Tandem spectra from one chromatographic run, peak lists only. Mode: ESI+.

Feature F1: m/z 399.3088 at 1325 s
399.3081,100 81.0190,40 151.0893,12 179.1445,11 156.9548,9 109.0522,9 181.9476,9 239.1229,9 304.2659,9 94.0266,8 159.0394,8 164.1030,8 201.0591,8 244.2145,7 265.0877,7 228.9564,6 71.0862,6 165.1105,6

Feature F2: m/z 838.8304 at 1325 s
90.9765,100 226.9511,84 156.9536,43 430.9136,20 158.9632,19 292.9290,16 428.9054,15 362.9293,15 184.9836,11 158.9490,6 224.9406,6 176.0645,6 498.8954,5 347.1575,5 216.9250,5 360.9173,4 59.0601,4 836.5726,4

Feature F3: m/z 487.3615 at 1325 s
487.3603,100 158.9646,34 90.9765,30 226.9536,28 216.9261,22 80.9463,16 194.1156,15 156.9547,11 165.1107,10 224.0947,9 283.0892,9 210.1079,7 333.1913,4 216.8828,4 284.9962,4 265.1812,4 210.1301,4 365.1231,3

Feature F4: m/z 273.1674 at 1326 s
273.1678,100 160.0748,34 121.1071,15 159.0672,14 158.0592,14 146.0616,14 172.0797,13 118.9696,11 173.0773,11 190.0838,10 202.2184,10 133.0538,10 147.0672,8 188.0653,8 132.0816,8 91.0554,8 117.0576,6

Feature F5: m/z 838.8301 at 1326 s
90.9771,100 226.9511,79 158.9643,32 362.9271,32 156.9542,23 430.9168,17 101.0709,12 360.9139,8 431.9216,7 216.9245,7 294.9371,7 157.9509,6 496.8867,6 174.1303,6 158.9499,5 162.0489,5 166.1211,5 176.0643,5

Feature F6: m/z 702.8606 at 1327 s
226.9512,100 90.9769,55 158.9635,18 156.9546,16 362.9249,8 227.9542,7 293.9320,6 292.9293,4 294.9420,4 294.9239,4 99.1150,3 351.2862,3 162.0500,3 164.0348,3 184.9797,2 203.0753,2 417.3280,2 700.6678,2

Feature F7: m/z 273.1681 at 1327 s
273.1668,100 146.0575,17 82.9439,14 147.0676,13 200.0736,13 159.0645,11 173.0808,10 120.0451,9 243.1035,8 92.0620,8 175.0606,8 144.0456,8 172.0776,8 130.0648,7 80.9504,7 198.0860,7 131.0744,6 206.8947,6

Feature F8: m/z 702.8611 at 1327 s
226.9512,100 90.9768,44 362.9284,12 292.9297,11 158.9643,11 156.9542,7 224.9404,4 133.0856,4 700.6749,4 298.0266,3 293.9324,2 176.0651,2 294.9329,2 362.2415,2

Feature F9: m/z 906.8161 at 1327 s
90.9766,100 226.9514,96 156.9537,46 430.9155,45 362.9288,41 158.9651,31 498.8999,19 294.9388,14 162.0503,10 142.9395,10 164.9220,9 566.8870,8 101.0727,8 292.9275,8 144.9270,7 360.9157,7 163.0311,7 227.9586,7

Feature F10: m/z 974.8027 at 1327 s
226.9518,100 158.9647,24 702.8622,23 634.8749,20 362.9288,17 498.9008,14 838.8264,13 566.8867,12 216.9246,9 770.8410,9 292.9289,7 224.9407,6 469.9217,6 430.9203,5 193.0885,5 257.8931,5 499.3514,5 567.9689,5

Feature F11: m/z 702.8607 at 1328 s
226.9519,100 90.9770,44 158.9648,17 156.9540,11 362.9268,8 294.9402,8 224.9420,7 227.9575,7 101.0711,7 292.9306,6 430.9184,6 142.9373,4 91.9847,4 216.9231,3 218.9214,3 147.0031,3 293.9319,3 82.9467,3

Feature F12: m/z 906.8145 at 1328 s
90.9767,100 226.9505,78 158.9645,37 156.9543,36 362.9275,34 430.9129,32 294.9406,16 360.9083,8 496.8922,7 173.0022,7 353.2067,6 91.9801,6 170.9656,6 167.0132,6 281.9349,5 176.0639,5 172.9326,5 224.9394,5

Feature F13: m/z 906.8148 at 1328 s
90.9772,100 226.9512,54 362.9262,40 430.9142,38 158.9646,35 156.9548,21 363.9305,11 294.9380,10 498.9009,10 142.9384,9 828.7940,8 64.9763,6 292.9270,6 566.8832,6 226.9937,5 396.2407,5 132.9883,5 157.9544,5

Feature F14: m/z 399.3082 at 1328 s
399.3095,100 81.0176,18 59.0601,12 105.0681,12 121.0827,11 194.1173,11 192.1383,10 397.7589,10 211.0926,9 136.0701,9 125.9408,9 135.0768,8 210.1095,7 165.1128,6 330.1487,6 357.2626,6 179.0861,6 120.9880,5

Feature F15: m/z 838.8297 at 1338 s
226.9511,100 90.9768,70 362.9258,35 430.9122,30 156.9534,19 158.9637,17 292.9296,11 498.9028,8 176.0671,7 294.9359,7 227.9539,6 224.9416,6 130.9899,5 59.0598,4 428.9048,4 431.9204,4 121.0884,4 101.0697,4

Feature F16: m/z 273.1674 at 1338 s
273.1682,100 159.0714,24 175.0587,23 146.0564,20 215.1230,19 158.0605,15 188.0692,12 160.0783,11 145.0895,11 242.1498,10 173.0745,8

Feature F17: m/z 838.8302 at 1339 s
90.9771,100 226.9519,58 158.9637,24 362.9269,21 292.9291,13 430.9122,10 156.9555,7 238.9538,7 174.1284,6 224.9407,6 294.9407,6 498.8994,6 162.0498,5 836.6015,5 560.8347,5 96.9223,5 59.0491,5 315.2029,4

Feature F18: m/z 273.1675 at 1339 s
273.1674,100 159.0667,27 172.0768,12 146.0610,11 188.0698,8 160.0706,7 144.0838,7 175.1460,5 230.1261,5 241.1384,4 173.0762,4

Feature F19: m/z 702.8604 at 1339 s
226.9514,100 90.9766,61 292.9291,11 294.9391,9 156.9539,6 362.9259,6 430.9118,5 162.0496,4 158.9659,4 227.9558,3 91.9799,2 133.0886,2 212.1414,2 234.8943,2 364.1834,2 565.9117,2

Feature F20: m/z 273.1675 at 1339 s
273.1667,100 159.0676,44 130.0449,12 142.0293,12 105.0331,11 172.0760,10 143.0751,9 144.0444,9 90.9748,9 147.0677,9 227.0246,7 159.8350,5

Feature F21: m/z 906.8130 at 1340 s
226.9513,100 158.9637,40 90.9765,30 566.8863,18 634.8757,15 498.9029,12 430.9124,9 294.9370,7 362.9282,6 174.1253,6 224.9414,6 702.8581,5 770.8569,5 705.4978,4 838.8312,4 360.9161,4 702.7623,4 748.5037,4

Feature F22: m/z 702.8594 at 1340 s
226.9519,100 90.9768,37 158.9641,16 362.9260,9 292.9278,6 156.9541,5 294.9388,5 224.9416,3 227.9545,3 89.0583,2 430.9106,2

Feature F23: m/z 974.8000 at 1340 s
90.9767,100 158.9644,41 156.9544,32 226.9525,31 498.8985,15 430.9140,12 362.9277,12 162.0506,11 294.9379,10 292.9287,9 428.9016,9 176.0645,8 566.8867,7 162.9390,7 189.0964,6 232.0985,6 634.8866,5 224.9386,5

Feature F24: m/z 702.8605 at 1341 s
226.9513,100 90.9769,39 158.9651,12 362.9260,9 156.9539,6 292.9309,5 700.6644,5 227.9567,5 430.9112,4 294.9406,4 224.9436,3

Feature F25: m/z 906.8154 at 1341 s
90.9767,100 226.9521,66 158.9634,38 362.9259,29 156.9550,26 430.9155,25 292.9258,13 176.0713,9 142.9405,8 80.9480,8 227.9570,6 243.9287,6 496.8912,6 140.0672,6 192.1035,6 498.9032,6 224.9406,5 364.2220,5

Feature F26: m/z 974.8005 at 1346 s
90.9777,100 226.9518,89 158.9643,68 156.9546,64 430.9140,61 362.9255,44 224.9417,28 428.9018,24 292.9263,20 498.9019,19 496.8870,18 294.9396,15 265.9639,14 768.8333,13 119.0057,12 363.9293,10 296.9377,9 149.0202,9

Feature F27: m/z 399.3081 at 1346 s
399.3091,100 90.9725,12 81.0186,11 59.0622,10 105.0441,10 210.1116,9 174.1275,8 203.0595,8 262.2330,8 98.0968,8 165.1122,8 215.0869,8 286.1643,7 108.0417,7 352.2446,6 101.0697,6 158.9644,6 194.1172,5

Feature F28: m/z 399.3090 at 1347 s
399.3077,100 81.0201,11 90.9776,8 101.0686,8 160.1142,7 165.1126,6 217.1022,6 192.0989,6 224.9416,6 194.0542,6 197.1271,6 119.0724,6 164.1054,6 262.1470,5 210.1123,5 313.1345,5 255.1720,4 189.0114,4

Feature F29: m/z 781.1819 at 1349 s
781.1805,100 226.9519,9 90.9768,8 430.9147,3 73.0446,3 174.0877,3 570.8626,3 172.9282,3 324.2697,2 256.9427,2 779.0316,2 170.9708,2 71.0862,2 267.9975,2 749.5341,2 634.8843,2 224.0680,2 234.8933,2

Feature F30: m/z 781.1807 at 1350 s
781.1827,100 90.9771,10 226.9507,7 134.0957,7 216.9274,6 225.0592,6 158.9641,5 156.9551,5 418.8716,5 453.2860,4 328.3063,4 377.1022,4 59.0577,4 132.9853,4 229.1814,4 142.9404,4 779.5107,4 184.9851,3

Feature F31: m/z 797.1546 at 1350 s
90.9769,100 226.9523,73 797.1565,24 164.9219,21 158.9637,19 392.0380,17 795.5564,15 184.9848,14 135.0030,14 62.9807,13 175.0587,13 81.0185,12 320.8738,12 164.9823,12 388.9443,12 390.9521,12 255.0568,12 302.1661,12

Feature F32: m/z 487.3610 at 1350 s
487.3615,100 216.9231,23 90.9775,22 224.9418,13 226.9518,13 80.9464,12 156.9541,11 165.1139,10 194.1174,7 101.0688,6 238.1590,6 372.1281,6 81.0195,6 150.0931,6 351.1725,6 158.9644,5 148.9954,4 213.1470,4

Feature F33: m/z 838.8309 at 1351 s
90.9769,100 226.9513,69 362.9275,42 158.9644,40 430.9118,21 156.9545,18 292.9289,11 294.9401,7 224.9428,6 836.7944,6 496.8882,6 428.9062,5 159.0984,5 101.0744,4 160.0316,4 702.8541,4 266.8770,4 157.0894,4

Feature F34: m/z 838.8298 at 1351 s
90.9767,100 226.9516,75 158.9643,29 362.9251,22 156.9553,22 430.9109,16 227.9525,10 294.9383,9 292.9282,9 158.0964,7 360.9173,7 498.8963,6 162.0508,6 224.9415,6 83.0844,5 837.0629,5 144.0817,4 194.1133,4

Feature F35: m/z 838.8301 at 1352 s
90.9768,100 226.9522,99 362.9276,44 158.9639,32 430.9140,31 156.9549,20 294.9342,10 292.9313,10 836.5583,9 224.9410,9 566.8918,9 360.9183,8 498.8957,8 228.9667,7 175.0340,7 227.9518,7 161.0176,6 298.0214,6

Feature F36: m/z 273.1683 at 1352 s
273.1667,100 173.0881,13 145.0522,12 180.0916,10 160.0714,9 159.0651,9 98.9212,8 93.0581,8 147.0679,8 162.0560,7 80.9472,6 59.0575,6 202.0626,5

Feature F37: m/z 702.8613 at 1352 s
226.9514,100 90.9767,68 158.9639,13 156.9553,7 292.9274,7 294.9407,6 700.6702,6 227.9546,6 362.9282,5 701.1441,4 101.0724,4 91.9799,4 162.0513,3 133.0899,3 224.9411,3 700.8135,2 700.7276,2 85.9990,2

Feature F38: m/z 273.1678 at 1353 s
273.1673,100 159.0693,17 80.9476,13 172.0758,12 156.9552,8 187.0928,8 230.1451,7 160.0766,7 161.1137,6 182.0959,6 186.0914,5 175.0634,5 232.1684,5 146.0602,5 147.0660,5

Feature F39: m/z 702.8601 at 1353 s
226.9515,100 90.9770,39 158.9647,20 294.9400,10 292.9296,9 156.9541,9 362.9297,7 227.9558,4 700.6719,3 293.9362,3 265.9711,2 135.1185,2 430.9116,2 224.9394,2

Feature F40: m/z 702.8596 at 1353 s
226.9523,100 90.9769,71 156.9548,15 362.9259,13 158.9644,12 294.9371,7 700.6708,6 224.9394,6 430.9136,4 91.9790,4 59.0596,3 170.0323,3 59.0479,3 360.9179,3 298.0237,3 292.9285,3 79.0526,3 45.0335,3

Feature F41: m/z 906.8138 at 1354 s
226.9515,100 566.8877,16 90.9766,15 498.9000,14 634.8733,13 158.9631,13 362.9274,12 702.8593,6 770.8493,5 430.9095,5 224.9419,4 292.9327,4 703.8702,3 251.1261,3 296.9966,3 788.0390,3 906.8173,2 159.9696,2

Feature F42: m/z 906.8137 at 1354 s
90.9768,100 226.9521,70 362.9266,59 158.9639,50 156.9537,31 430.9138,30 294.9389,13 496.8950,11 292.9282,10 498.9010,7 227.9557,7 224.9424,6 101.0703,6 292.2703,6 199.0991,6 355.9071,5 305.1656,5 161.0383,5

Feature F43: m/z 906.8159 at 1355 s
90.9765,100 226.9512,78 362.9268,51 430.9150,38 158.9631,36 156.9555,18 292.9283,17 224.9422,17 634.8690,8 150.9763,8 566.8890,7 164.9192,7 176.0662,6 162.0458,6 132.0054,6 428.8996,6 904.6023,6 294.9366,5

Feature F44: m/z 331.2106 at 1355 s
331.2090,100 260.2361,10 205.1052,10 207.2094,9 133.0217,9 263.1649,8 194.1138,8 159.0991,6 120.0800,5 231.1066,5 185.1410,3

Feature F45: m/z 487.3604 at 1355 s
487.3599,100 90.9768,33 216.9222,22 158.9651,20 226.9514,20 165.1127,19 81.0193,11 80.9463,10 194.1155,9 148.9354,6 217.0816,5 347.2478,5 318.2302,5 96.9282,5 192.1017,5 421.3268,4 164.1067,4 216.0187,4

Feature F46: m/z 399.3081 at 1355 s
399.3067,100 81.0181,32 281.1365,11 128.0579,10 370.3376,8 101.0964,8 90.9747,7 166.0809,7 111.0049,6 164.1088,6 188.1444,6 192.1011,6 195.1007,5 129.9871,4 369.2010,4

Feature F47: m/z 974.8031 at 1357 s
90.9765,100 158.9651,66 226.9519,63 430.9147,41 362.9283,29 156.9551,25 496.8908,12 161.0190,11 224.9412,11 498.9019,9 162.0520,8 176.0651,7 568.4992,6 194.1155,5 315.2253,5 650.8665,5 67.0545,5 972.6965,5

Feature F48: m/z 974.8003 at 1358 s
90.9773,100 156.9552,40 226.9516,34 430.9137,33 158.9646,32 362.9264,31 498.9001,12 496.8906,9 702.8581,9 566.8924,8 224.9398,7 301.2192,6 176.0651,6 294.9417,5 381.1057,5 194.1155,5 205.0224,5 630.8525,5

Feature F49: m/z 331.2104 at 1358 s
331.2080,100 171.1036,21 80.9718,16 194.0238,14 165.1147,14 258.1294,11 302.1883,10 297.1404,9 158.0977,9 300.1577,9 208.1112,8 121.0639,8 159.1050,8 198.1301,8 181.0849,6 157.0872,5 259.1558,5 315.1853,5

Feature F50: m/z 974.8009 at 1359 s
90.9768,100 226.9510,90 430.9154,62 158.9648,59 156.9534,37 496.8900,35 566.8885,31 362.9287,30 498.9004,14 224.9414,14 363.9304,11 294.9432,10 216.9222,10 228.9553,9 106.9499,9 634.8695,8 91.9793,8 184.9844,8

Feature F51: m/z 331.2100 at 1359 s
331.2098,100 158.0947,12 151.0336,11 104.9958,10 173.1178,9 98.9838,8 285.1363,7 215.0889,7 238.1565,7 134.0973,6 209.1202,6 301.1760,5 263.1617,4

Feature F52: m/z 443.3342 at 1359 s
443.3336,100 59.0575,11 97.1012,9 189.9953,8 172.9285,7 184.1161,6 158.1006,6 170.9735,6 401.2203,5 261.1331,4 441.4127,4 309.1355,3

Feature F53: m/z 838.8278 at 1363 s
90.9769,100 226.9518,73 362.9260,26 430.9143,24 158.9647,23 294.9385,18 156.9549,15 428.9088,6 829.3823,4 292.9316,4 498.9041,4 162.0491,4 720.9910,4 174.1313,3 227.9547,3 505.3110,3 57.0690,3 101.0731,3

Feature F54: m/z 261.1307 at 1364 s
261.1319,100 147.0679,61 188.0684,22 146.0574,17 175.0608,15 118.0649,14 133.0529,7

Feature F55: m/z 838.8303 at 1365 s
90.9765,100 226.9519,57 362.9259,29 430.9150,21 158.9642,21 156.9554,14 294.9394,12 227.9545,8 184.9865,6 498.8961,5 837.0623,4 343.2646,4 157.9527,3 292.9330,3 805.5643,3 159.9674,3 101.0748,3 373.8261,3

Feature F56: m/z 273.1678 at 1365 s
273.1664,100 109.0982,9 121.0474,9 172.0732,9 101.0701,8 67.0529,7 159.0674,7 62.9283,7 130.0644,7 191.1048,7 145.0603,5 218.0820,4

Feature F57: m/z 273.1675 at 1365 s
273.1688,100 159.0679,33 172.0746,22 160.0727,19 258.1275,15 149.0874,13 228.1428,6 158.0610,6

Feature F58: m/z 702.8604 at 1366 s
226.9513,100 90.9769,61 158.9645,10 362.9254,10 227.9535,8 294.9384,6 700.6702,5 156.9560,5 101.0709,5 228.9559,4 363.9312,3 292.9288,3 430.9132,3 89.0634,2 198.1311,2 364.9295,2 432.9188,2 224.9385,2

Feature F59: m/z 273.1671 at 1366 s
273.1666,100 172.0801,14 159.0682,14 115.0756,13 133.0534,13 146.0577,12 175.0753,12 158.0589,11 130.0641,10 173.0826,9 205.0451,9 142.0631,9 130.9652,7 120.0446,6 160.0413,6 130.8531,5

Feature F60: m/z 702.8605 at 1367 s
226.9520,100 90.9770,53 158.9629,13 362.9276,9 292.9311,5 294.9400,4 224.9447,4 156.9527,4 227.9530,2 184.1142,2

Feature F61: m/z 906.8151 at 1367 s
90.9766,100 226.9519,60 430.9120,30 362.9250,26 156.9541,24 158.9654,21 431.9156,13 498.9012,10 106.9528,8 496.8943,8 292.9274,7 232.0898,7 91.9834,5 360.9088,5 660.8281,5 83.0854,5 133.0046,4 499.9070,4

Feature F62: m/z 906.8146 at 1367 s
90.9768,100 226.9518,79 362.9258,43 158.9647,36 430.9172,26 156.9544,14 292.9282,14 496.8908,11 294.9407,9 184.8887,8 242.9238,7 227.9567,7 498.8999,6 233.0418,6 176.0630,6 312.0451,6 298.0242,5 170.9691,5

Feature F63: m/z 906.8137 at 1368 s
90.9767,100 226.9513,77 158.9642,31 362.9272,31 430.9140,28 156.9540,22 294.9388,11 227.9554,11 498.9012,7 292.9285,7 224.9398,7 566.8869,6 363.9359,6 162.9407,5 198.1249,5 96.9240,5 106.9524,5 194.1163,5

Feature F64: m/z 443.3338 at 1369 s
443.3330,100 157.0873,8 101.0710,7 300.1652,7 377.3001,7 205.0925,7 210.1237,6 164.9208,6 185.1197,6 338.1749,6 310.1655,5 71.0875,5 302.1890,5 131.0745,5 306.1385,4 178.0637,4 90.9756,4 114.1123,4

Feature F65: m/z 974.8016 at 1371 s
90.9767,100 158.9648,48 226.9524,44 430.9118,19 362.9260,14 566.8922,11 428.8988,10 496.8944,10 498.9005,9 91.9790,8 294.9400,7 168.9833,7 156.9547,7 958.5129,6 161.0177,6 135.0017,6 361.1357,5 270.9742,5

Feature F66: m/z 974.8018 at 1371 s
90.9770,100 226.9521,53 158.9644,38 430.9141,34 362.9248,20 294.9386,12 566.8873,10 498.8979,8 156.9536,6 292.9298,6 431.9178,6 224.9436,5 273.2050,5 174.1337,5 289.1758,4 273.1395,4 709.1249,4 363.9290,4

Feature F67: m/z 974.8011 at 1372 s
90.9763,100 226.9518,46 362.9267,30 158.9648,26 430.9131,26 498.9040,15 156.9537,8 566.8836,7 294.9370,6 363.9283,6 176.0650,6 224.9395,4 760.8057,4 227.9524,4 106.9539,4 298.0208,4 362.9448,4 232.0909,4

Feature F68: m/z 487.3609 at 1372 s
487.3586,100 226.9497,50 90.9767,47 216.9233,40 194.1169,33 80.9474,26 165.1128,17 158.9630,15 300.1382,12 306.2345,12 224.9401,10 285.0707,10 94.0300,9 144.0801,9 198.1279,9 219.1094,9 447.3495,9 136.0750,9

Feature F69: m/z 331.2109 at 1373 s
331.2099,100 91.0540,13 265.1801,12 194.0967,8 182.0867,8 315.1908,8 157.0932,7 303.1759,7 299.1590,6 273.1402,6 98.9838,5 171.1003,5 174.1267,5 186.0577,5

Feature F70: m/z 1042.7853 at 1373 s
90.9771,100 226.9513,61 158.9644,58 430.9140,39 498.9026,19 362.9280,16 566.8820,14 496.8953,13 634.8723,11 224.9410,8 431.9171,8 156.9551,8 227.9560,7 232.9854,6 296.9748,6 286.1777,6 170.9633,6 242.9213,6

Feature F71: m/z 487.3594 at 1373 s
487.3612,100 158.9652,32 216.9224,31 90.9770,29 165.1113,18 80.9473,15 194.1144,13 226.9502,10 150.0897,9 149.0164,8 107.0725,7 428.3276,7 143.0681,6 134.0972,5 323.1867,5 102.1294,5 485.3643,5 185.0536,5

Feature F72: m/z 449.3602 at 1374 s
449.3581,100 176.0658,24 200.1428,12 107.9709,11 210.1278,11 172.1084,11 245.1195,11 421.2311,11 366.3163,10 90.9759,9 149.0238,9 254.2467,9 226.9517,8 225.1531,8 191.0660,8 106.9495,7 285.1478,7 321.2046,7

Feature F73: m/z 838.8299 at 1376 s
90.9769,100 226.9516,90 362.9262,51 158.9639,41 294.9408,19 430.9140,17 156.9536,10 224.9428,7 292.9279,5 836.5674,5 210.1280,5 242.9250,4 162.0508,4 498.9049,4 363.9309,4 564.8821,4 428.9063,4 227.9572,3

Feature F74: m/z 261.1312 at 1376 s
261.1310,100 176.0677,23 146.0594,17 175.0619,16 147.0615,15 194.1157,14 93.0564,13 150.0898,13 160.9726,10 133.0487,10 105.0329,9

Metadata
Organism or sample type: Pseudomonas aeruginosa
MS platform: timsTOF Pro
Sample: extract: methanol; method: reversed-phase C18 LC-MS, ESI positive, timsTOF Pro; time: grown to OD600 about 2; material: bacterial cell pellet; medium: LB medium; strain: isolate ESP067
Data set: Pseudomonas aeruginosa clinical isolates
